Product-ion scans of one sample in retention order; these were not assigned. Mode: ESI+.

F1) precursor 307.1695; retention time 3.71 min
#mass,abundance
105.072,69
107.047,67
109.065,79
132.047,62
135.077,100
146.065,64
151.072,63
152.115,64
166.119,67
167.106,62
199.118,64
209.073,63
231.153,64
243.108,64
251.129,68
253.148,100
273.190,88
292.243,74

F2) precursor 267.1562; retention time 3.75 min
#mass,abundance
93.066,23
109.068,18
111.034,19
121.106,24
137.129,27
150.066,23
173.134,22
175.064,18
184.075,18
187.113,18
191.066,21
206.086,32
209.123,32
230.122,19
238.109,21
249.151,30
265.144,19
267.158,100

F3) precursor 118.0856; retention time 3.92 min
#mass,abundance
91.051,15
118.085,100

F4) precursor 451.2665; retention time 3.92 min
#mass,abundance
155.106,10
175.106,12
184.076,11
185.080,12
209.119,11
219.180,10
220.108,10
224.103,11
227.136,10
245.138,16
251.162,14
259.152,10
335.181,10
413.225,21
431.227,12
432.242,13
449.249,42
451.266,100

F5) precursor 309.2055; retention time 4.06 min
#mass,abundance
97.062,19
105.035,19
119.083,27
134.910,19
135.077,19
152.839,20
185.096,19
189.111,21
191.142,21
217.143,25
227.162,32
256.175,21
273.173,100
273.256,19
291.188,23
293.211,49
307.150,23
309.209,74

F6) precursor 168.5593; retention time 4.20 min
#mass,abundance
95.088,34
96.087,40
97.062,42
100.113,33
105.031,100
109.023,45
109.064,31
110.032,22
113.065,33
125.058,31
125.904,53
130.978,22
144.997,40
151.097,22
152.149,23
157.050,35
166.056,51

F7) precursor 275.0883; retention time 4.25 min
#mass,abundance
93.071,7
99.044,6
99.081,6
117.091,7
127.118,6
149.146,6
155.106,6
175.114,7
186.063,7
202.088,7
203.186,6
206.097,6
245.992,7
256.121,6
259.207,6
260.139,6
273.134,6
275.090,100

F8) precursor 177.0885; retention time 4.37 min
#mass,abundance
97.988,68
118.087,48
119.049,87
141.094,59
143.115,65
153.065,100
159.100,100
177.092,84

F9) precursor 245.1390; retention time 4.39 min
#mass,abundance
86.069,71
93.068,57
113.978,59
117.050,56
125.095,100
136.084,61
143.068,62
151.056,63
153.127,63
157.101,54
171.098,62
191.116,59
209.119,63
218.099,57
227.116,89
227.165,65
229.141,58
229.177,59

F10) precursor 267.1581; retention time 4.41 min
#mass,abundance
74.918,29
115.042,20
125.096,18
127.085,22
137.132,24
138.132,18
149.137,19
191.064,20
217.143,25
224.236,18
225.106,18
231.135,17
233.118,19
248.236,21
249.150,26
256.137,28
264.757,22
267.160,100

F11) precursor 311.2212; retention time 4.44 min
#mass,abundance
93.069,64
99.082,100
138.097,66
159.080,64
159.116,64
161.100,87
187.146,66
195.135,86
233.152,64
257.183,89
273.191,69
275.201,83
277.184,69
277.219,73
294.210,63
295.188,76
295.229,84
311.224,67

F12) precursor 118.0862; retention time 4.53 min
#mass,abundance
97.470,20
118.086,100

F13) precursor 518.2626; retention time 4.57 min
#mass,abundance
95.049,49
119.087,28
155.091,28
201.129,100
202.133,41
227.128,32
233.077,28
261.109,71
261.150,90
262.155,44
381.190,34
398.414,28
441.215,83
463.338,37
501.265,30
501.329,38
515.256,30
516.302,31

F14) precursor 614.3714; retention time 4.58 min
#mass,abundance
99.078,31
109.101,40
153.091,43
165.128,31
167.106,62
219.210,62
225.073,30
227.164,30
232.293,31
255.232,100
319.193,35
351.212,33
438.759,35
466.249,35
597.748,33
611.346,40
612.265,56
612.351,39

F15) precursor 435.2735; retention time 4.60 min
#mass,abundance
90.993,8
133.063,9
163.117,8
193.088,8
200.107,11
243.160,9
245.138,29
290.180,9
291.176,9
315.174,9
355.237,8
398.238,9
399.238,10
399.291,9
415.232,14
416.238,10
433.254,34
435.271,100

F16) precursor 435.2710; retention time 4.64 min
#mass,abundance
153.087,11
232.069,8
233.077,11
235.088,9
245.137,15
289.134,9
335.183,11
335.213,8
345.252,8
356.170,10
387.233,9
397.220,8
399.236,9
407.235,9
415.241,10
417.263,8
433.257,30
435.272,100

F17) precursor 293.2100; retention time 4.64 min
#mass,abundance
105.027,33
105.072,37
109.051,39
109.105,40
118.085,45
133.099,69
135.084,39
135.123,34
177.127,38
181.120,33
195.126,42
211.077,34
233.075,39
259.167,48
275.201,61
276.204,44
277.214,100
284.703,38

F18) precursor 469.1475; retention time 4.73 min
#mass,abundance
83.049,5
93.075,4
99.044,6
127.110,7
145.103,5
233.078,11
233.124,4
261.110,26
261.153,4
290.200,4
433.234,5
435.268,9
437.211,5
449.249,5
467.222,7
467.263,4
467.295,6
469.148,100

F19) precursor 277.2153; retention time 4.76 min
#mass,abundance
85.064,50
93.069,54
105.070,41
107.084,47
123.117,43
135.111,51
137.136,43
147.119,54
149.132,41
184.072,45
189.063,43
191.066,41
192.128,53
198.218,41
243.114,44
245.070,44
259.168,59
277.215,100

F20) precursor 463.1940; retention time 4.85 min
#mass,abundance
123.083,10
183.111,10
211.096,10
227.134,21
233.081,11
245.139,14
255.155,11
275.165,11
347.110,10
347.183,10
363.281,10
443.252,11
443.305,10
444.298,11
460.234,12
461.228,15
461.295,30
463.193,100

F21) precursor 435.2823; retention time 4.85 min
#mass,abundance
98.065,17
119.085,14
121.100,13
139.051,27
149.105,16
165.167,15
173.113,13
175.077,15
181.118,14
221.121,15
225.126,13
227.128,21
233.082,18
299.181,16
401.280,15
432.750,13
433.260,59
435.276,100

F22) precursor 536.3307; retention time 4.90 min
#mass,abundance
108.055,15
165.126,14
179.082,15
184.075,48
230.149,14
289.151,16
295.213,18
306.172,15
313.114,15
329.172,24
337.104,19
518.327,41
519.325,19
533.280,17
533.305,28
533.386,20
534.315,100
536.331,18

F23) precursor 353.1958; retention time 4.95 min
#mass,abundance
93.075,24
149.061,62
163.077,27
167.117,23
173.152,28
187.133,100
193.127,26
199.078,23
210.204,23
211.093,34
211.116,23
235.135,23
271.101,24
319.182,26
319.222,24
334.236,25
335.228,42
351.211,44

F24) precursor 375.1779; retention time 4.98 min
#mass,abundance
93.072,22
105.031,21
109.101,25
144.082,29
159.102,24
163.114,24
169.086,36
201.165,21
209.113,24
213.067,24
215.148,21
271.178,24
293.174,40
317.065,23
341.194,23
358.233,24
373.223,33
375.182,100

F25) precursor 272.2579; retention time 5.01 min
#mass,abundance
85.063,40
122.104,39
133.100,42
135.121,40
139.115,39
146.062,40
151.107,38
163.076,38
175.143,59
202.167,37
225.185,44
227.131,100
237.197,64
241.134,38
245.226,41
254.245,85
255.196,44
255.253,52

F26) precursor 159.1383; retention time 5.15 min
#mass,abundance
86.094,27
89.058,50
97.068,21
97.967,24
100.085,29
101.059,24
103.070,16
104.078,24
111.081,20
113.118,29
117.089,26
121.098,21
123.116,20
131.082,19
134.009,21
141.091,32
157.023,23
159.140,100

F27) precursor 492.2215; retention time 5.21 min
#mass,abundance
101.058,13
105.032,16
117.089,17
149.023,65
149.060,45
163.074,100
183.134,13
189.161,15
193.085,18
221.113,24
222.115,17
265.102,20
295.118,51
322.675,13
342.108,18
369.131,16
449.671,15
489.223,15

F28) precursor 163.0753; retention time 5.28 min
#mass,abundance
104.070,17
105.033,49
106.034,20
107.084,5
139.974,21
163.074,100

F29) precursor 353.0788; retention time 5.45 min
#mass,abundance
103.075,18
105.032,44
109.101,22
119.046,19
121.104,18
123.114,19
137.141,20
149.059,16
179.144,17
199.129,17
207.149,23
261.176,16
261.228,21
273.187,18
278.214,19
305.187,17
320.985,20
353.076,100

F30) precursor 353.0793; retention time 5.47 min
#mass,abundance
103.074,18
117.085,17
118.091,19
127.112,21
159.080,19
169.120,22
184.097,17
192.164,19
211.145,18
223.133,20
240.157,18
260.206,18
271.210,25
291.190,17
291.251,17
307.246,19
351.208,22
353.080,100

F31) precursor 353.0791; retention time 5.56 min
#mass,abundance
102.060,32
103.074,30
107.083,33
109.097,32
120.083,30
125.096,32
147.119,37
149.064,32
159.080,36
165.026,35
177.162,33
215.223,29
243.210,47
263.158,30
285.758,39
351.124,75
351.213,58
353.076,100

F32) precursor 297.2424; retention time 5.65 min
#mass,abundance
95.084,39
97.101,74
97.123,42
97.983,42
107.087,42
110.128,41
111.081,43
137.094,44
146.105,53
179.143,41
187.130,38
225.037,41
235.241,43
263.238,100
266.997,38
279.232,85
281.242,62
297.240,58

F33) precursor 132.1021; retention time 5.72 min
#mass,abundance
86.096,50
132.102,100

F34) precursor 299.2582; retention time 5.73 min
#mass,abundance
95.085,60
97.066,63
97.102,60
109.097,100
123.083,56
159.120,58
163.157,61
165.164,60
183.100,83
207.142,56
208.172,60
223.109,56
247.094,55
261.214,58
263.202,99
278.075,56
281.250,60
299.261,81

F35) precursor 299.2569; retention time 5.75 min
#mass,abundance
82.072,38
95.083,54
111.081,33
147.115,36
155.142,37
163.078,41
167.105,41
219.221,40
233.224,55
234.224,35
253.206,45
263.199,35
280.228,59
281.146,36
282.193,39
282.277,100
283.283,34
299.254,65

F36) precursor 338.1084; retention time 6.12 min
#mass,abundance
105.036,39
108.091,20
109.068,23
116.112,24
161.105,23
163.076,71
165.093,20
176.068,26
205.146,22
217.152,21
222.072,22
281.256,21
319.218,23
321.247,22
321.292,20
323.265,21
335.032,24
338.105,100

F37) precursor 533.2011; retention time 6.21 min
#mass,abundance
99.080,6
105.033,20
149.057,7
160.993,9
163.076,39
209.062,7
301.108,7
351.146,6
362.130,100
363.132,15
364.124,6
381.102,7
399.110,13
400.119,6
503.141,10
504.149,5
521.149,11
531.361,10

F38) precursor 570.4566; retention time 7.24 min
#mass,abundance
89.057,14
115.074,11
131.074,12
133.085,39
177.112,18
209.119,11
215.125,11
227.162,13
249.180,11
265.166,12
371.222,16
545.776,11
553.429,41
554.438,20
567.310,12
568.438,11
568.528,12
570.457,100

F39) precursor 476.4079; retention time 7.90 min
#mass,abundance
91.053,48
95.085,45
107.085,99
109.101,79
127.111,47
132.100,81
133.101,63
135.119,63
136.121,48
143.104,49
145.103,79
147.118,47
149.134,100
201.165,51
203.179,76
218.195,49
309.283,47
355.301,58

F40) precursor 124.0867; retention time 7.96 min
#mass,abundance
123.092,13
124.034,25
124.060,10
124.087,100

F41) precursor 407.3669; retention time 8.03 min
#mass,abundance
109.100,18
122.986,17
149.061,100
149.093,17
150.141,20
156.108,19
159.165,17
161.135,17
173.132,31
176.155,16
207.066,20
241.217,52
269.229,17
337.102,21
389.250,18
405.303,43
405.347,16
407.369,39

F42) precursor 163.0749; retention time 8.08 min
#mass,abundance
105.034,74
105.088,17
163.077,100

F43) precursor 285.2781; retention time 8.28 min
#mass,abundance
85.101,8
103.072,17
109.105,9
111.079,14
117.092,10
118.095,8
129.030,8
139.112,8
163.162,10
177.169,8
191.182,9
205.185,9
214.261,10
215.203,11
217.928,8
226.889,9
280.899,8
285.281,100

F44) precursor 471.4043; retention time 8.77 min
#mass,abundance
189.151,1
225.265,1
249.168,1
260.096,1
269.287,1
270.317,1
307.333,1
309.339,1
311.333,1
342.278,1
345.379,1
437.452,1
464.414,2
468.463,2
469.385,4
469.439,2
469.483,9
471.405,100

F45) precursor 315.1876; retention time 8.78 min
#mass,abundance
105.053,9
106.057,7
109.122,9
119.005,9
123.009,9
149.090,100
150.090,12
185.166,11
189.167,6
211.153,11
237.199,8
255.217,8
256.218,7
268.137,7
271.265,12
297.241,8
297.340,16
298.260,7

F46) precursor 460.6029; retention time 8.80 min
#mass,abundance
81.104,29
93.107,50
95.124,92
105.114,30
107.130,68
109.146,100
119.134,37
121.150,57
123.166,49
125.148,33
135.174,40
136.177,33
143.167,30
149.191,91
153.188,49
163.215,39
189.242,33
203.261,47

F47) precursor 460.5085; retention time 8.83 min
#mass,abundance
81.086,63
93.089,44
95.101,46
107.108,71
109.121,86
123.141,84
135.142,100
137.162,48
147.148,49
149.163,87
163.184,41
177.199,51
189.203,46
191.217,44
259.299,42
283.297,65
425.461,65
458.387,74

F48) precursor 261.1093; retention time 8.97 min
#mass,abundance
80.037,14
101.064,22
115.074,11
159.052,15
175.991,2
183.103,10
209.156,12
212.806,10
220.008,12
227.163,15
242.142,12
245.285,14
258.800,17
258.938,6
261.110,100

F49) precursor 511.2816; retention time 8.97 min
#mass,abundance
99.042,9
129.052,9
134.085,6
137.099,6
142.939,100
158.121,6
160.875,5
175.114,6
176.113,6
177.127,8
207.137,5
211.133,19
237.129,5
283.172,15
353.265,6
365.136,10
509.321,6
511.281,22

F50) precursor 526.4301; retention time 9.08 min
#mass,abundance
111.079,38
137.134,29
142.940,37
151.148,30
158.911,59
173.179,31
177.118,54
189.101,33
215.176,31
253.219,30
509.404,72
510.373,30
510.407,33
511.278,35
523.339,33
523.397,36
523.599,68
526.430,100

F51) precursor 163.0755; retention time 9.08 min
#mass,abundance
105.033,62
163.074,100

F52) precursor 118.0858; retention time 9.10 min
#mass,abundance
117.063,4
118.086,100

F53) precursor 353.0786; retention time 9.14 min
#mass,abundance
107.091,49
152.096,75
168.079,65
179.146,70
191.066,49
215.170,65
216.139,53
226.953,81
227.964,42
230.142,44
283.156,49
297.149,43
298.954,100
333.197,43
333.328,96
334.308,38
337.226,40
351.214,83

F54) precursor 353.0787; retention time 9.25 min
#mass,abundance
101.058,22
143.103,17
151.093,29
158.967,22
163.076,20
167.106,21
203.129,24
217.199,17
219.160,19
227.202,25
295.111,17
313.177,18
335.308,28
350.425,16
351.175,46
351.216,100
351.259,27
353.080,42

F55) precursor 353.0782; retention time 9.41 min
#mass,abundance
83.087,24
115.106,24
152.101,20
163.114,23
173.150,21
179.983,18
181.129,28
191.182,21
197.140,25
216.927,27
226.956,28
230.135,21
233.115,23
297.074,24
313.258,21
333.201,23
351.217,100
353.081,89

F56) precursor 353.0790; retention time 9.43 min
#mass,abundance
103.071,37
103.916,33
152.095,33
158.958,32
173.160,32
227.006,33
243.216,31
259.085,30
264.999,27
273.138,27
286.985,29
308.156,25
311.196,31
335.294,28
337.222,31
351.154,27
351.216,100
353.081,74

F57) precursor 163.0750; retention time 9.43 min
#mass,abundance
92.987,7
96.921,16
105.034,49
105.051,16
107.060,11
111.089,18
163.074,100

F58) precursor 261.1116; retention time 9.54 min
#mass,abundance
90.974,9
108.114,7
143.065,9
163.099,12
184.894,6
202.077,6
202.097,8
204.054,3
204.117,6
207.144,10
225.166,7
242.121,10
258.785,3
261.113,100

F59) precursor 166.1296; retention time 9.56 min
#mass,abundance
107.083,7
107.103,8
111.113,9
120.102,8
123.107,10
124.111,41
125.109,18
148.114,24
150.102,9
151.044,9
151.117,9
158.112,7
166.129,100

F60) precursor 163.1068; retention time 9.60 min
#mass,abundance
94.082,19
105.052,100
115.987,26
122.103,21
132.987,20
140.100,4
146.088,19
148.113,25
163.106,73

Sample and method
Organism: Homo sapiens
Mass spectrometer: maXis
Study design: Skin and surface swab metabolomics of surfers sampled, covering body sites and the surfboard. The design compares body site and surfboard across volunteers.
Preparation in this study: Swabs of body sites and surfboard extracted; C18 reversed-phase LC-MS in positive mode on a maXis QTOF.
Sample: method: C18 reversed phase, positive mode, maXis; material: skin swab: Head
Data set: Surferbiome Ireland
Repository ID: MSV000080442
